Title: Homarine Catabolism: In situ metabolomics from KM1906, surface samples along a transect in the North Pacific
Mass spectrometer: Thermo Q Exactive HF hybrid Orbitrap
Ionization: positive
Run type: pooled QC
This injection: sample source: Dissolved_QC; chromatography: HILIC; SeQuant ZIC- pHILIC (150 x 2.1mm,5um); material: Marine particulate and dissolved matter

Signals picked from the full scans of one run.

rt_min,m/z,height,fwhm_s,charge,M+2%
0.19,130.123,2.6e4,11,-,-
0.19,134.097,2.6e4,13,-,-
0.20,428.276,2.7e4,23,-,-
0.20,120.056,2.4e4,18,-,-
0.20,246.243,2.0e4,56,-,-
0.22,358.202,6.1e4,86,-,-
0.22,104.108,2.4e4,23,-,-
0.22,185.118,1.8e4,11,-,-
0.22,262.238,1.6e4,7,-,-
0.22,230.175,1.5e4,9,-,-
0.24,257.153,7.8e4,74,-,-
0.24,158.097,3.0e4,27,-,-
0.24,475.298,2.6e4,60,-,-
0.24,356.280,2.5e4,70,-,-
0.25,166.050,2.0e4,5,-,-
0.25,72.045,2.0e4,24,-,-
0.25,191.111,1.9e4,21,-,-
0.25,383.115,1.8e4,18,-,-
0.25,143.118,1.6e4,5,-,-
0.25,250.892,1.6e4,5,-,-
0.27,136.112,3.9e4,32,-,-
0.27,207.018,3.2e4,59,-,-
0.27,193.002,2.8e4,35,-,-
0.27,319.055,2.1e4,28,-,-
0.27,160.023,2.1e4,7,-,-
0.29,172.097,1.8e4,18,-,-
0.29,264.160,1.7e4,37,-,-
0.30,120.081,2.3e4,16,-,-
0.32,152.128,2.4e4,53,-,-
0.32,127.112,2.1e4,19,-,-
0.32,164.107,2.0e4,14,-,-
0.32,178.986,1.9e4,18,-,-
0.32,218.212,1.9e4,81,-,-
0.32,126.092,1.9e4,8,-,-
0.32,142.004,1.5e4,4,-,-
0.33,287.121,2.5e4,27,-,-
0.33,112.089,1.6e4,18,-,-
0.33,116.120,1.5e4,14,-,-
0.35,133.064,1.7e4,9,-,-
0.35,198.149,1.6e4,7,-,-
